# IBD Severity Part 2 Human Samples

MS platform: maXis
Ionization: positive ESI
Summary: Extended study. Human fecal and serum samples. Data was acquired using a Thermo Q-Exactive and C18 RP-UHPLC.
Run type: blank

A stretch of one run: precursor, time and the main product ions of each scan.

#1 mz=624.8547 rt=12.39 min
Major [>30%] | 622.029
Moderate [10-30%] | 623.034 540.011
Minor [<10%] | 226.951 200.954

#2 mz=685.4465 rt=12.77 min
Major [>30%] | 685.438
Moderate [10-30%] | 226.951 216.923 158.964 218.922 90.977
Minor [<10%] | 683.639 80.948 191.030 209.081 251.135 135.080 410.864

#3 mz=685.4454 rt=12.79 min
Major [>30%] | 685.439 226.951
Moderate [10-30%] | 216.923 90.976
Minor [<10%] | 218.921 80.948 158.962 175.034 683.329 208.888 200.952 284.958 124.090 282.887 683.434 243.941 682.414

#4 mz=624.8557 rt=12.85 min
Major [>30%] | 622.030
Moderate [10-30%] | 623.032 540.005
Minor [<10%] | 226.952 90.976 216.925 158.964

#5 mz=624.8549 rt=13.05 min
Major [>30%] | 622.029
Moderate [10-30%] | 623.032 226.953
Minor [<10%] | 540.004 158.963 216.922 477.986 218.921

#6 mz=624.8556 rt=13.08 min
Major [>30%] | 622.027
Moderate [10-30%] | 623.036 226.952 216.923
Minor [<10%] | 540.004 158.964 90.976 218.919

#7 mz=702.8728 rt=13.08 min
Major [>30%] | 226.951
Moderate [10-30%] | 362.927 216.921
Minor [<10%] | 430.913 158.965 227.952 90.976 228.953 294.938 342.873

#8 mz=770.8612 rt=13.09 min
Major [>30%] | 226.952 362.925 430.915
Moderate [10-30%] | 216.925 158.964 294.940
Minor [<10%] | 420.894 432.921 80.948 90.979 381.043 218.918 292.966 306.888 402.816 566.881

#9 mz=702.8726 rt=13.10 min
Major [>30%] | 226.952
Moderate [10-30%] | 362.926 158.962 430.910
Minor [<10%] | 90.978 200.953 216.922 227.953

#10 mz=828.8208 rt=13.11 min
Major [>30%] | 226.951 352.895 420.881
Moderate [10-30%] | 430.917 362.921 90.977 422.885 216.923 218.919 488.872
Minor [<10%] | 556.868 200.958 284.909 158.966 286.907 462.872 558.868 354.899 190.944

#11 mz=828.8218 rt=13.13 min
Major [>30%] | 226.953 420.886 352.896 430.909 362.931
Moderate [10-30%] | 216.922 218.919 488.879 354.894 200.951 422.884 158.963 556.846 363.930
Minor [<10%] | 294.944 624.840 566.888 418.868 558.855 490.859 421.884 460.895

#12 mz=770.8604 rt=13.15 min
Major [>30%] | 226.952 362.927 430.914
Moderate [10-30%] | 158.965 294.940
Minor [<10%] | 498.898 363.932 90.977 336.925

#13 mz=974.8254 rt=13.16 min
Major [>30%] | 430.915 226.951 362.924 566.888 498.901
Moderate [10-30%] | 702.864 634.873 770.850 158.963
Minor [<10%] | 90.975 216.924 294.939 431.920 242.928 336.928 567.912 227.955 838.836 703.862 352.895 504.851

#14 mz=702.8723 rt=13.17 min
Major [>30%] | 226.951
Moderate [10-30%] | 362.925 158.963 430.916
Minor [<10%] | 294.937

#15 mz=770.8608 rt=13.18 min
Major [>30%] | 226.951 362.927
Moderate [10-30%] | 430.912
Minor [<10%] | 294.940 158.964 90.976 498.900 227.957

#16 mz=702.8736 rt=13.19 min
Major [>30%] | 226.952
Moderate [10-30%] | 362.927 158.964 430.914
Minor [<10%] | 294.939 90.978 227.956

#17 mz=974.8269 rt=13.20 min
Major [>30%] | 430.916 226.953 566.887 362.928
Moderate [10-30%] | 634.871 498.901 702.865 158.964
Minor [<10%] | 294.941 431.924 770.852 770.898 432.837

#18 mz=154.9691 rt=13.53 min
Major [>30%] | 72.937
Moderate [10-30%] | 71.930 90.948 73.935
Minor [<10%] | 83.930 84.959 55.936 125.938 115.946 119.947 89.940
